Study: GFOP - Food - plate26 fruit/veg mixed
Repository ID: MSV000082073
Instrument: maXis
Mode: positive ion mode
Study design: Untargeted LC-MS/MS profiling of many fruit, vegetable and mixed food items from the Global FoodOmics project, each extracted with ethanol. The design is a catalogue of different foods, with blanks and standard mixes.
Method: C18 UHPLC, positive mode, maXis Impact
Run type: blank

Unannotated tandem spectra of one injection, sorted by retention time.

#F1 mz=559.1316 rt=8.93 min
mz,intensity
223.0603,5
224.0607,5
225.0625,10
227.0449,6
301.0593,8
355.0727,5
357.0638,5
559.1307,100

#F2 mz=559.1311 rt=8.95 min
mz,intensity
223.0638,5
224.0605,3
225.0451,3
225.0626,4
226.0397,2
267.9988,2
269.0067,2
281.0477,2
285.0096,3
286.0125,2
287.0100,2
288.0049,2
299.0613,3
300.0580,3
301.0577,8
302.0609,2
355.0688,2
356.0681,3
357.0671,8
358.0634,5
559.1311,100

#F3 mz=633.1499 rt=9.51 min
mz,intensity
73.0475,3
209.0252,1
223.0619,6
224.0652,4
225.0586,7
226.0622,2
227.0383,3
281.0540,2
282.0507,1
283.0443,1
285.0084,6
286.0109,2
287.0055,6
297.0813,1
299.0613,6
300.0653,4
301.0577,8
302.0597,2
341.0156,2
343.0154,2
344.0174,2
355.0693,7
356.0689,7
357.0672,17
358.0692,5
359.0301,4
359.0640,2
360.0355,2
361.0235,4
371.0982,1
372.1011,2
373.0969,5
431.0878,2
432.0894,1
447.1157,2
633.1503,100

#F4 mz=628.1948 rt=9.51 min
mz,intensity
73.0474,4
149.0431,8
167.0528,4
207.0307,5
223.0624,54
224.0635,11
225.0413,19
226.0452,3
266.9980,14
267.9980,6
281.0513,16
282.0519,3
285.0097,35
286.0095,7
287.0074,4
297.0815,6
298.0803,3
299.0602,42
300.0605,14
301.0599,6
341.0175,6
343.0138,3
355.0699,100
356.0709,36
357.0677,18
358.0644,5
359.0273,22
360.0278,7
361.0292,4
371.1003,17
372.1030,8
373.0967,6
429.0891,10
430.0850,4
431.0874,3
445.1197,3

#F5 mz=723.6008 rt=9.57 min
mz,intensity
723.4694,1
723.6010,100

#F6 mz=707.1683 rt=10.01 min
mz,intensity
147.0647,1
149.0404,1
207.0282,1
223.0636,4
224.0634,1
225.0613,3
227.0403,1
281.0503,1
285.0093,2
286.0123,2
287.0034,2
299.0561,3
300.0611,2
301.0572,3
341.0161,1
355.0712,6
356.0713,4
357.0698,7
358.0624,2
359.0266,2
360.0250,2
361.0265,1
362.0244,1
373.0992,1
375.0723,1
431.0878,2
707.1707,100

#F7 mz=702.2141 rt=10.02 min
mz,intensity
73.0474,9
149.0451,10
223.0630,38
224.0638,9
225.0441,13
226.0428,5
266.9969,9
268.0012,4
281.0499,21
282.0534,7
285.0107,30
286.0069,6
287.0064,4
297.0848,8
298.0844,6
299.0615,40
300.0601,12
341.0152,12
342.0285,6
355.0689,100
356.0693,33
357.0656,15
358.0664,5
359.0277,38
360.0302,16
361.0306,5
371.0995,23
372.1032,5
373.0887,8
429.0882,26
430.0869,7
431.0856,5
445.1173,7
575.5006,12
576.5095,6
603.5453,7

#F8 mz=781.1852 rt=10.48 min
mz,intensity
184.0721,10
223.0620,4
224.0757,1
225.0395,2
281.0520,2
285.0070,4
286.0095,1
299.0628,4
300.0606,3
301.0577,2
341.0208,1
343.0084,1
355.0685,8
356.0670,4
357.0670,8
358.0703,2
359.0298,3
360.0244,2
361.0256,4
371.1008,3
373.1007,3
429.0882,3
430.0946,1
431.0874,3
447.1196,2
781.1873,100

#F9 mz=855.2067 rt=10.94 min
mz,intensity
73.0470,3
149.0419,3
223.0622,4
224.0634,2
266.9979,3
282.0473,2
286.0143,2
299.0574,6
299.0873,2
300.0620,4
341.0194,2
355.0699,16
356.0683,7
357.0713,9
358.0638,2
359.0295,7
360.0310,4
361.0292,6
371.1002,5
372.1043,4
373.0923,3
374.0998,2
375.0964,2
430.0847,3
431.0881,3
855.2064,100

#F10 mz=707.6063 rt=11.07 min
mz,intensity
705.5862,2
707.6068,100

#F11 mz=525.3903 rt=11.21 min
mz,intensity
190.9006,5
298.3421,4
522.5987,100
523.4286,3
523.6012,43
523.6692,4
525.3896,41

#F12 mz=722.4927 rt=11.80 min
mz,intensity
495.2676,7
496.2676,4
551.3305,10
552.3320,4
607.3918,9
608.3950,5
663.4559,7
664.4550,3
685.4370,100
686.4398,24

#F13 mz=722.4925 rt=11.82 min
mz,intensity
295.8969,2
495.2646,11
496.2706,5
551.3268,13
552.3302,6
597.4938,2
607.3938,8
608.3950,4
663.4527,8
664.4631,4
685.4387,100
686.4414,24

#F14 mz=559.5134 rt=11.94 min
mz,intensity
173.9848,4
559.5179,100

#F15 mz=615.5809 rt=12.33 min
mz,intensity
173.9930,2
217.9495,2
237.9770,3
613.5748,2
615.5798,100

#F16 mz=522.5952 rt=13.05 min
mz,intensity
173.9874,5
215.9990,14
522.5961,100

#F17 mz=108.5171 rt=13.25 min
mz,intensity
57.9373,100
88.0042,32
97.0095,55
99.9477,47
101.9464,25
102.9548,27
